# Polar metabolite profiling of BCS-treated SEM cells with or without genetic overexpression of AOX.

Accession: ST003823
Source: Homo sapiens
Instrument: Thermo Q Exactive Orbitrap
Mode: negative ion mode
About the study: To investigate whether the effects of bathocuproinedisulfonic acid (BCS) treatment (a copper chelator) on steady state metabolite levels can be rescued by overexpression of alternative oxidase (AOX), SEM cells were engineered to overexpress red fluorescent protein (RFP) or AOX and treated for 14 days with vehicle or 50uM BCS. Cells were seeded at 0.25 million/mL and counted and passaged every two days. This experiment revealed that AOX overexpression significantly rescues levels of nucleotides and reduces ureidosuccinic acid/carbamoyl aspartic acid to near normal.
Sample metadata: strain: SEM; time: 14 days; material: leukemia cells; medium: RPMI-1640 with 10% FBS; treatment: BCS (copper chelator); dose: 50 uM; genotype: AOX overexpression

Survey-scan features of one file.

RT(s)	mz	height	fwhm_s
615	249.170	7.1e4	9
615	406.043	6.6e4	17
615	382.965	6.5e4	29
615	198.061	6.3e4	6
616	246.975	1.5e5	9
617	364.991	1.0e6	3
617	175.034	4.8e5	8
617	351.057	3.1e5	3
617	570.997	3.1e5	4
617	359.043	2.3e5	4
617	229.986	2.2e5	3
617	95.980	1.9e5	175
617	350.975	1.3e5	3
617	320.062	1.3e5	12
617	274.000	1.2e5	8
617	373.039	1.1e5	6
617	253.050	9.5e4	11
617	154.981	9.1e4	15
617	820.086	9.0e4	9
617	426.938	8.6e4	24
617	253.002	8.5e4	5
617	278.998	8.0e4	3
617	291.083	7.7e4	5
617	302.051	7.5e4	8
617	148.994	7.0e4	33
617	321.985	6.5e4	3
617	564.963	6.3e4	8
617	273.976	6.2e4	6
618	406.031	3.3e5	12
618	613.142	2.1e5	11
618	368.008	1.3e5	12
618	377.016	9.3e4	12
618	183.102	6.7e4	6
618	129.025	6.6e4	8
620	407.027	1.4e6	9
620	424.041	4.3e5	21
620	248.973	3.8e5	115
620	399.042	1.2e5	11
620	247.967	1.0e5	8
620	201.113	9.2e4	11
620	199.097	7.8e4	34
620	313.004	7.4e4	20
621	390.981	7.0e4	36
621	440.998	6.2e4	11
621	365.009	7.4e4	18
623	112.988	4.1e5	9
623	294.179	7.5e4	44
623	417.052	6.7e4	11
623	155.071	6.3e4	35
624	377.034	7.3e4	9
624	423.022	6.8e5	8
624	755.080	2.9e5	11
624	415.036	2.5e5	6
624	422.026	1.9e5	9
624	421.024	1.3e5	12
624	102.028	8.5e4	17
624	152.035	8.1e4	34
624	381.005	7.3e4	7
624	580.958	6.2e4	22
626	341.073	4.4e5	25
626	437.019	1.6e5	8
626	105.019	1.1e6	39
626	228.996	3.2e5	12
626	459.000	9.3e4	11
626	76.012	6.7e4	15
626	112.999	6.6e4	20
626	88.040	6.4e4	15
627	342.076	7.3e4	20
627	310.988	7.0e4	11
627	154.003	6.9e4	26
627	174.041	6.8e4	26
629	578.960	4.2e5	19
629	227.202	2.0e5	161
629	197.977	2.0e5	17
629	144.111	9.5e4	32
629	183.102	7.9e4	20
630	201.004	3.4e5	23
630	100.040	6.1e4	47
632	347.040	1.9e5	10
632	231.027	7.0e4	11
632	197.996	2.1e5	26
632	140.012	2.1e5	17
634	197.977	2.0e5	12
634	294.083	2.0e5	34
634	366.068	1.8e5	35
635	381.981	6.5e5	13
635	103.004	2.0e5	14
635	93.001	7.5e4	21
637	78.959	8.6e4	6
637	198.059	8.0e4	20
637	219.968	7.8e4	17
637	337.041	7.1e4	12
638	172.025	3.8e5	11
638	182.009	3.0e5	24
638	71.014	2.5e5	6
638	88.988	2.5e5	55
638	351.057	2.4e5	8
638	113.024	2.2e5	92
638	86.025	1.8e5	11
638	323.062	1.5e5	23
638	229.012	9.1e4	12
638	358.047	7.4e4	11
638	265.020	7.1e4	15
638	90.971	7.0e4	21
638	373.039	6.6e4	5
640	365.036	8.2e5	20
640	349.041	2.0e5	14
640	175.017	1.5e5	14
640	284.041	8.3e4	15
641	283.029	1.3e5	13
641	105.019	1.2e6	6
641	127.004	7.1e5	69
641	333.059	5.4e5	9
641	365.053	2.2e5	6
641	177.004	1.6e5	12
641	261.109	1.3e5	8
641	133.008	1.3e5	8
641	141.019	1.0e5	15
641	215.032	9.9e4	12
641	229.035	8.9e4	11
641	193.035	8.2e4	15
641	159.030	7.4e4	26
641	393.012	7.3e4	8
641	427.053	6.9e4	11
641	253.002	6.8e4	8
641	219.036	6.6e4	11
641	206.030	6.5e4	14
641	126.020	6.5e4	24
641	187.061	6.2e4	58
642	277.033	1.8e5	9
643	161.045	9.6e5	14
643	259.022	5.3e5	10
643	361.022	3.1e5	9
643	201.038	2.7e5	12
643	359.119	2.3e5	8
643	78.959	2.3e5	9
643	236.988	1.9e5	9
643	197.997	1.7e5	8
643	367.105	1.6e5	9
643	125.024	1.5e5	11
643	170.993	1.4e5	12
643	116.983	1.1e5	41
643	374.041	8.9e4	9
643	314.905	8.4e4	9
643	285.019	8.3e4	9
643	225.061	8.1e4	6
643	360.026	7.7e4	9
643	373.022	6.3e4	12
644	395.064	3.0e5	9
644	397.080	1.9e5	8
644	254.913	6.3e4	11
644	321.063	1.2e6	6
644	333.027	4.9e5	8
644	275.021	4.6e5	6
644	349.022	4.2e5	15
644	351.038	3.7e5	8
644	309.046	3.2e5	12
644	320.067	2.9e5	5
644	379.068	2.4e5	13
644	299.015	2.3e5	11
644	307.030	2.2e5	12
644	315.016	2.2e5	8
644	174.012	2.1e5	21
644	239.077	1.8e5	11
644	133.019	1.8e5	11
644	133.009	1.6e5	6
644	133.018	1.5e5	11
644	216.928	1.4e5	14
644	332.030	1.3e5	9
644	221.060	1.3e5	11
644	319.011	1.2e5	6
644	303.035	1.2e5	14
644	274.025	1.1e5	6
644	348.025	9.8e4	16
644	314.965	9.5e4	9
644	132.973	8.8e4	6
644	330.047	8.7e4	16
644	350.042	8.2e4	9
644	394.068	7.2e4	8
644	350.054	7.1e4	6
644	314.020	6.2e4	7
646	316.036	4.5e5	8
646	359.042	3.7e5	3
646	71.014	3.4e5	21
646	273.072	1.4e5	11
646	363.074	1.4e5	11
646	294.983	1.2e5	5
646	345.058	1.1e5	8
646	357.027	1.0e5	12
646	197.913	9.9e4	24
646	174.017	9.0e4	20
647	112.988	3.7e5	11
647	133.009	2.0e5	9
647	194.946	1.6e5	12
647	174.947	1.3e5	15
647	125.002	7.7e4	38
647	275.040	7.5e4	9
647	163.113	7.1e4	52
647	167.005	6.9e4	14
649	91.022	1.6e6	11
